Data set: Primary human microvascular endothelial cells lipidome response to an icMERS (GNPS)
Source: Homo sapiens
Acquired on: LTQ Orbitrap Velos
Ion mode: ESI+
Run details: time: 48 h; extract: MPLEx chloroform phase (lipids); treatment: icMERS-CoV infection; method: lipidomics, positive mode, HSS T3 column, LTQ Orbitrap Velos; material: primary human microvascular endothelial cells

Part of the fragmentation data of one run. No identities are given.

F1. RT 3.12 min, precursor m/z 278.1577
>60%: 260.2025 / 261.1852. 25-60%: 243.1622. 5-25%: 125.1373 / 143.1256 / 169.1064 / 183.1947 / 187.1595 / 204.1952 / 215.0223 / 218.2262 / 232.1846 / 235.2599 / 236.2307 / 242.2227. <5%: 99.1259 / 101.1088 / 123.1270 / 137.1140 / 139.1660 / 149.0014 / 149.9269 / 152.1615 / 153.1704 / 156.0451 / 178.1494 / 179.1737 / 195.1882 / 196.1989 / 203.1679 / 222.1865 / 227.2190 / 231.2485 / 233.1736 / 234.2849 / 237.2692.

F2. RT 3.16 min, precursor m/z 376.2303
>60%: 359.1798. 25-60%: 99.0452 / 157.0761 / 341.1776 / 358.3287. 5-25%: 97.1237 / 101.0419 / 109.0454 / 111.1264 / 113.0612 / 115.1046 / 123.1228 / 125.1001 / 127.1210 / 139.1627 / 141.1378 / 155.1046 / 169.0621 / 171.0926 / 246.1846 / 301.2227 / 313.1224 / 331.0127. <5%: 137.1094 / 151.1039 / 153.1157 / 165.1541 / 183.1950 / 215.1041 / 229.0854 / 271.2034 / 299.2192 / 302.2959 / 309.1845 / 325.1834 / 340.2445.

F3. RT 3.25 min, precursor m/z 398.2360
>60%: 363.0857 / 380.2927. 25-60%: 329.1412 / 335.2707 / 353.2923 / 381.2265. 5-25%: 97.1279 / 101.1131 / 123.1562 / 295.1631 / 338.3345 / 354.2445 / 366.3448 / 390.1234. <5%: 99.1298 / 112.9838 / 115.1061 / 141.1665 / 157.0296 / 160.1413 / 211.1461 / 212.1303 / 226.2318 / 275.0842 / 279.1192 / 284.1700 / 287.1696 / 289.3170 / 323.3620 / 334.2537 / 340.3508 / 345.1387 / 347.3765 / 356.3491 / 361.3204 / 379.2880.

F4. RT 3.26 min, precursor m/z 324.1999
>60%: 306.2686. 25-60%: 289.2138 / 307.2143. 5-25%: 278.2155 / 279.1517 / 282.2476 / 288.3199 / 296.2164. <5%: 99.1262 / 113.0337 / 123.1015 / 125.1294 / 139.1326 / 141.0891 / 150.1772 / 151.1466 / 155.0454 / 171.1485 / 179.1285 / 180.1636 / 186.9188 / 194.2071 / 195.0545 / 198.1539 / 221.2191 / 226.1476 / 235.2170 / 249.1876 / 250.3007 / 251.1391 / 254.2090 / 255.2919 / 280.1068 / 283.2776 / 292.2291 / 293.1387.

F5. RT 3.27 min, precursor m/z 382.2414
>60%: 364.2444. 5-25%: 327.1484 / 337.2945 / 346.3266 / 347.2182 / 350.2654 / 365.2567. <5%: 97.0836 / 101.0770 / 115.0645 / 123.1488 / 125.1031 / 131.0576 / 141.1672 / 151.0992 / 155.1159 / 181.2164 / 215.1583 / 229.1613 / 238.1474 / 240.2477 / 241.0903 / 270.2295 / 278.2641 / 285.2931 / 290.2818 / 294.2834 / 308.2484 / 319.2526 / 320.2841 / 322.3165 / 328.3471 / 329.2520 / 336.3573 / 338.4022 / 354.3327.

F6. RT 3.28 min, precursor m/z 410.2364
>60%: 392.2778. 25-60%: 347.1103. 5-25%: 97.0677 / 99.0055 / 101.0900 / 113.1197 / 115.0997 / 123.1366 / 125.0722 / 131.1520 / 141.1198 / 165.0604 / 181.1817 / 295.1661 / 313.2992 / 329.1895 / 364.2981 / 365.2173 / 374.2692 / 375.2826 / 391.2541 / 393.2738. <5%: 109.0694 / 111.0323 / 137.1675 / 139.1749 / 157.1715 / 171.1328 / 195.2440 / 220.1155 / 225.2090 / 278.0483 / 294.2370 / 350.3549 / 359.2258 / 366.0658.

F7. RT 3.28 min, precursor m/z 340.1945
>60%: 322.2451. 5-25%: 137.1425 / 140.1518 / 243.2127 / 266.3284 / 294.2339 / 295.2534 / 304.3699 / 308.2403 / 323.2805 / 332.2024. <5%: 110.1240 / 122.1361 / 123.1590 / 132.1668 / 133.1727 / 135.0804 / 136.1159 / 141.0549 / 149.9794 / 151.1179 / 154.1585 / 161.0784 / 168.1789 / 206.1476 / 221.2025 / 249.1179 / 251.7312 / 265.2404 / 280.2807 / 283.3440 / 291.0144 / 292.3375 / 293.2229 / 305.2950 / 312.2825.

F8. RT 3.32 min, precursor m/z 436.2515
>60%: 418.3341. 25-60%: 417.3281 / 419.2549. 5-25%: 97.0993 / 99.0543 / 111.0663 / 113.0463 / 115.1359 / 123.0824 / 125.1424 / 127.1513 / 141.1588 / 157.0479 / 169.1802 / 306.2296 / 335.1911 / 339.2838 / 355.2824 / 373.2020 / 385.2627 / 390.4778 / 391.3429 / 400.4536 / 401.2943 / 428.0073. <5%: 109.1347 / 137.1378 / 155.0892 / 171.1695 / 209.2481 / 210.2535 / 229.2354 / 333.9175 / 376.2693 / 404.3723 / 427.1837.

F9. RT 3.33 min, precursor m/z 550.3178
>60%: 532.4155 / 533.3140. 25-60%: 420.2524 / 437.3217 / 438.3458 / 505.3600 / 515.1100. 5-25%: 125.0856 / 137.1578 / 139.1005 / 141.1513 / 149.1173 / 157.1170 / 171.1305 / 211.1801 / 215.0518 / 219.2487 / 237.2889 / 265.2542 / 269.0836 / 276.1515 / 287.2032 / 313.2886 / 343.1277 / 362.3153 / 377.2537 / 469.3019 / 475.4509 / 483.3785 / 487.2482 / 490.4455 / 499.3666 / 503.3540 / 504.3845 / 518.4348 / 531.5188.

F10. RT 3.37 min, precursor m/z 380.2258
>60%: 335.3288 / 362.3729. 5-25%: 99.1083 / 112.8647 / 123.1143 / 141.0649 / 149.1356 / 227.2454 / 268.3269 / 334.2702 / 344.3975 / 345.2353 / 363.2381 / 363.8898 / 371.8737. <5%: 101.1282 / 119.0609 / 126.1428 / 137.1230 / 169.1748 / 195.0443 / 206.1652 / 214.1552 / 250.2052 / 270.2420 / 282.3409 / 284.2556 / 292.1207 / 295.0896 / 304.2507 / 307.2922 / 317.3062 / 320.3895 / 328.3338 / 333.6566 / 352.3173.

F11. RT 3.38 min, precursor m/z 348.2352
>60%: 113.0590. 25-60%: 97.0642 / 99.0432 / 123.0798 / 127.0748 / 167.1061. 5-25%: 99.0797 / 101.0594 / 111.0798 / 115.0746 / 116.1206 / 121.1004 / 123.1153 / 125.0948 / 128.0835 / 137.0953 / 139.0740 / 139.1108 / 141.8230 / 151.1115 / 155.0366 / 157.0853 / 158.9774 / 169.0849 / 227.1255 / 251.1599 / 254.0805 / 264.1316 / 274.1516 / 292.2005 / 306.1771 / 306.3206 / 312.2033 / 330.2206 / 333.0633.

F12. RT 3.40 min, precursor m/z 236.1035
>60%: 159.0418. 25-60%: 218.0124 / 219.0916. 5-25%: 97.0585 / 138.0822. <5%: 114.1438 / 167.1199 / 173.1379 / 176.1482 / 178.1367 / 193.0543 / 194.1337 / 208.2529.

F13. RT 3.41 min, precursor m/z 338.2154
>60%: 320.2587. 25-60%: 293.2871 / 321.2491. 5-25%: 115.0856 / 123.0873 / 209.1755 / 212.1575 / 226.1953 / 241.1994 / 254.2710 / 263.2931 / 278.1552 / 285.2952 / 292.2532 / 302.3305 / 303.3143 / 310.3866 / 316.3288. <5%: 99.1120 / 124.1269 / 141.1846 / 153.1468 / 167.0933 / 169.2071 / 179.1771 / 188.1871 / 208.2090 / 210.2088 / 215.2747 / 244.9964 / 265.1707 / 267.1861 / 268.3380 / 280.2983 / 287.2313 / 296.1366.

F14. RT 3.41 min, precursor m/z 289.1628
>60%: 271.1772. 25-60%: 106.0761 / 261.2725 / 272.2168. 5-25%: 107.0407 / 113.1500 / 149.1078 / 161.0262 / 167.1421 / 177.1874 / 189.0414 / 215.2740 / 227.2189 / 229.2590 / 231.1916 / 243.2183 / 247.1839 / 253.3133 / 254.1428. <5%: 121.1647 / 135.1554 / 147.1897 / 153.1680 / 159.1884 / 173.1779 / 175.1037 / 179.2032 / 187.2149 / 191.1496 / 195.1660 / 205.1751 / 217.2627 / 235.1166 / 245.1884 / 257.2818 / 273.2263.

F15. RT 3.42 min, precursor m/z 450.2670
>60%: 432.3645 / 433.2642. 25-60%: 123.0967 / 387.2421 / 415.2377. 5-25%: 95.0873 / 99.1355 / 101.1041 / 109.1401 / 113.0912 / 115.0769 / 125.1238 / 127.1405 / 137.1086 / 141.0861 / 155.1329 / 157.0105 / 169.1622 / 171.1534 / 181.1591 / 193.1930 / 214.9459 / 320.2461 / 353.3161 / 362.1792 / 366.2960 / 369.1404 / 392.4088 / 399.2459 / 405.3255 / 414.3806 / 416.7775 / 418.3547 / 431.4924 / 441.7497 / 442.4549.

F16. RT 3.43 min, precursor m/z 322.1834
>60%: 277.1895. <5%: 99.0791 / 105.9660 / 112.0680 / 113.0587 / 197.9812 / 304.1858.

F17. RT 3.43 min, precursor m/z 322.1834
>60%: 277.1966. 5-25%: 287.1129 / 304.2304 / 305.1341. <5%: 97.0807 / 99.1347 / 101.1053 / 109.1381 / 111.1251 / 113.0894 / 115.0318 / 121.1436 / 123.0217 / 125.1632 / 127.0815 / 169.1944 / 181.1955 / 219.9590 / 234.1257 / 238.1382 / 262.1772 / 266.2250 / 271.2630 / 276.2961 / 286.2108 / 290.2011 / 294.3124.

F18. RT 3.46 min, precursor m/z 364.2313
>60%: 346.2190. 25-60%: 347.2568. 5-25%: 99.0955 / 113.1004 / 115.1545 / 123.0207 / 169.1367 / 251.1770 / 280.2147 / 292.2561 / 301.1746 / 308.2385 / 328.2514 / 329.2448 / 336.1385. <5%: 97.1244 / 137.1243 / 139.1580 / 143.0601 / 151.1610 / 155.1358 / 157.1423 / 165.1046 / 171.1157 / 183.1545 / 203.1914 / 214.2042 / 233.1592 / 250.3072 / 281.1181 / 304.2311 / 306.1465 / 318.1375 / 319.2956 / 322.3263 / 332.2406.

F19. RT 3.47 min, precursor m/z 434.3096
>60%: 417.2350. 25-60%: 389.2072 / 399.2051 / 416.2514. 5-25%: 97.0694 / 99.0856 / 111.1172 / 112.9922 / 123.1088 / 139.1100 / 157.1386 / 167.1672 / 169.1067 / 304.1009 / 323.0371 / 333.3295 / 371.2189 / 376.1223 / 381.1584 / 383.3267 / 388.0958 / 392.3825 / 412.7904 / 415.3368 / 425.7519 / 426.3881. <5%: 95.1071 / 137.0433 / 141.1077 / 153.0872 / 155.0892 / 181.2086 / 195.1562 / 320.9229 / 334.8495 / 398.2487.

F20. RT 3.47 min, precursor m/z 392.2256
>60%: 308.1953. 25-60%: 292.2008 / 374.2418. 5-25%: 207.1118. <5%: 97.0642 / 123.0803 / 224.1387 / 289.1788 / 290.1830 / 307.2048.

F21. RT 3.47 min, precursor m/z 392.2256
>60%: 374.3000. 25-60%: 292.1992. 5-25%: 308.1994. <5%: 289.2053 / 290.2107 / 329.3326 / 357.2513 / 373.4252 / 375.1893.

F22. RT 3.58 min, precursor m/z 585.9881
>60%: 569.3137. 25-60%: 568.5024. 5-25%: 209.1386 / 210.1464 / 211.1228 / 284.2668 / 305.1674 / 393.2622 / 419.2179 / 481.3427 / 485.3619 / 551.3536 / 567.4710 / 577.0557. <5%: 139.1166 / 155.1194 / 199.1926 / 261.1621 / 287.2569 / 331.2427 / 349.3103 / 376.3305 / 385.3679 / 437.1830 / 459.3417 / 467.3449 / 475.2563 / 483.0979 / 486.3866 / 525.4001 / 526.4466 / 540.3851 / 541.3922 / 550.3993 / 554.4276 / 555.2896.

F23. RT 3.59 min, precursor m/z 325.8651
>60%: 133.0853. 25-60%: 221.1012 / 309.1531. 5-25%: 133.0492 / 177.0752 / 177.1114 / 221.1376 / 243.0885. <5%: 131.0697 / 242.1046 / 252.0889 / 262.2235 / 265.1273 / 290.2182 / 308.1510 / 308.2288.

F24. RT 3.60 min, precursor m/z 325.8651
>60%: 309.1678. 25-60%: 221.1152 / 307.2621. 5-25%: 133.1017 / 177.1295 / 279.2503. <5%: 89.0691 / 109.1297 / 123.1212 / 137.1272 / 179.1636 / 223.1315 / 225.1633 / 237.2547 / 243.1173 / 251.2019 / 261.2691 / 265.2105 / 267.2178 / 280.2309 / 281.2613 / 283.2101 / 289.2184 / 290.2189 / 293.1902.

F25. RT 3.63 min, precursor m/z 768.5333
>60%: 393.2897 / 751.6185. 25-60%: 392.3046. 5-25%: 374.3538 / 376.4391 / 377.4407 / 627.8163 / 732.8250 / 750.5609. <5%: 188.0702 / 204.9729 / 293.2167 / 308.2711 / 353.4261 / 375.2310 / 381.3179 / 405.0336 / 454.3545 / 467.4399 / 474.3281 / 524.3559 / 530.6132 / 573.4684 / 575.4183 / 587.4091 / 663.4651 / 668.5523 / 687.4648 / 693.5832 / 725.6041 / 733.8657 / 736.4717.

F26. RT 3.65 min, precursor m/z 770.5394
>60%: 753.5154. 25-60%: 735.5144 / 752.5540. 5-25%: 377.2402 / 392.2913 / 393.3204 / 394.3033 / 395.4146 / 535.5142 / 703.4385 / 725.6201 / 740.8000 / 746.3099 / 754.3177. <5%: 207.1823 / 236.2567 / 372.2934 / 376.3184 / 378.2883 / 399.1710 / 431.3893 / 477.4280 / 480.1786 / 507.3201 / 531.9108 / 549.5268 / 576.6909 / 597.7668 / 615.3111 / 629.7205 / 636.3558 / 638.8848 / 643.9428 / 664.9746 / 693.3890 / 702.2960.

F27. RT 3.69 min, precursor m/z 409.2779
>60%: 391.2939 / 392.2563. 25-60%: 293.1815. 5-25%: 123.1397 / 174.0851 / 292.2020 / 309.2546 / 333.3230 / 351.2841 / 373.3675. <5%: 101.1191 / 113.0902 / 137.0493 / 140.1006 / 156.1785 / 179.1006 / 193.1801 / 209.2284 / 221.2274 / 235.2830 / 254.1514 / 280.3378 / 287.1806 / 308.2429 / 327.1548 / 336.2360 / 339.2670 / 349.2362 / 361.3292 / 362.2901 / 363.2634 / 364.1945 / 374.2314 / 376.2636 / 377.2461 / 381.2701.

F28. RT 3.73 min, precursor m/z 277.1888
>60%: 259.1929. 5-25%: 149.1438 / 203.1427 / 217.1483 / 219.2460 / 221.1328 / 231.1484 / 235.1794 / 249.2032. <5%: 109.1495 / 123.1236 / 127.1578 / 137.1750 / 139.1276 / 141.1776 / 153.1531 / 155.1838 / 161.1331 / 163.1981 / 165.1899 / 173.2015 / 175.0075 / 177.1450 / 179.0998 / 181.2336 / 189.1797 / 191.2084 / 193.1014 / 201.1958 / 205.0947 / 207.2147 / 215.1796 / 233.2062 / 241.2301 / 245.1684 / 260.2633.

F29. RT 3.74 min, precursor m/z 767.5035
>60%: 392.2401. 5-25%: 374.2589 / 376.2944 / 749.3892 / 750.5319. <5%: 292.1626 / 308.1849 / 393.1960.

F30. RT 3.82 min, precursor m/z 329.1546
>60%: 255.1128. 25-60%: 137.1283 / 183.0864 / 197.1086. 5-25%: 123.0261 / 139.1369 / 181.0870 / 195.1055 / 211.2480 / 239.0731 / 246.9350 / 269.2480 / 311.1330. <5%: 125.0187 / 165.1106 / 179.1993 / 213.1242 / 237.0894 / 241.2389 / 251.2829 / 253.1354 / 297.1236 / 312.3134.

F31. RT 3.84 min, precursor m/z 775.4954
>60%: 399.2427. 25-60%: 398.2395 / 400.2452.

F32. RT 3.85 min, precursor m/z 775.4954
>60%: 398.4259 / 399.3372. 25-60%: 400.2618. <5%: 400.9457.

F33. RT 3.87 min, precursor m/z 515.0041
>60%: 186.9945. 25-60%: 104.9915 / 268.9972.

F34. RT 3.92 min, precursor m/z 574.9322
>60%: 199.1793 / 246.9223 / 328.9248. 5-25%: 164.9196. <5%: 123.0407 / 126.0907 / 128.9542 / 137.0557 / 181.0807 / 195.0990 / 198.1848 / 223.1789 / 239.1261 / 251.1189 / 253.1395 / 255.1181 / 269.1364 / 295.1490 / 306.8508 / 311.1782 / 410.9272 / 448.7754 / 543.3261 / 550.8134.

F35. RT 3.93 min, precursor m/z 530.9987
>60%: 226.9867 / 448.7809. 25-60%: 268.9971 / 306.8501. 5-25%: 123.0408 / 137.0562 / 144.9842 / 156.1389 / 164.9188 / 181.0824 / 186.9940 / 241.0020 / 253.1401 / 255.1195 / 308.9901 / 325.1605 / 399.2688 / 457.3122 / 471.3288. <5%: 101.9681 / 107.0117 / 120.9868 / 133.0863 / 139.0708 / 195.0990 / 211.0930 / 236.0217 / 267.1172 / 292.8074 / 313.1761 / 339.2610 / 341.2318 / 389.2957 / 456.4866 / 457.2354 / 489.9053.

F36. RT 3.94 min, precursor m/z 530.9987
>60%: 473.0318. 25-60%: 487.0555. 5-25%: 253.1176 / 399.3134 / 443.3093 / 449.0728 / 457.2902 / 470.3719 / 471.2996 / 472.3434 / 486.4508 / 499.2995 / 502.1272 / 513.3467. <5%: 156.0509 / 239.1451 / 255.1560 / 269.2122 / 295.1490 / 311.1759 / 325.0162 / 339.2347 / 358.9557 / 367.3099 / 369.2574 / 383.3790 / 387.2447 / 397.0985 / 413.1593 / 415.3080 / 429.3026 / 497.3586 / 501.2664 / 512.4968 / 514.3287 / 522.7872.

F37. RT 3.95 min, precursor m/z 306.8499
>60%: 164.9196. 5-25%: 306.8501.

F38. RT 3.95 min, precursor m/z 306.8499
>60%: 289.2403. 25-60%: 249.1840. 5-25%: 166.9306 / 185.1707 / 191.0927 / 193.2236 / 207.0601 / 211.1056 / 219.1740 / 220.8581 / 223.0179 / 233.1462 / 237.1893 / 245.1619 / 247.2240 / 251.2112 / 265.2494 / 271.2227 / 275.2254. <5%: 101.1312 / 159.1782 / 163.2060 / 170.2064 / 189.2242 / 203.1852 / 205.1684 / 206.1933 / 209.1961 / 215.0685 / 222.2439 / 225.1012 / 231.1540 / 261.2346 / 278.1874 / 291.1149 / 292.2211.

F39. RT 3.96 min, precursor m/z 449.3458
>60%: 376.2578. 5-25%: 306.8502 / 449.3478. <5%: 164.9192.

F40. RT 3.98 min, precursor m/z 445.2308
>60%: 181.0826 / 195.0984 / 253.1399 / 313.1601 / 371.2041. 25-60%: 123.0412 / 137.0568 / 183.0624 / 239.1235 / 255.1188 / 311.1820 / 313.1961 / 385.2547. 5-25%: 109.0256 / 121.8404 / 128.9529 / 139.0721 / 197.0775 / 198.1711 / 237.1464 / 255.1558 / 286.8354 / 297.1685 / 306.8481 / 359.0256 / 404.0434 / 410.4002 / 438.1924.
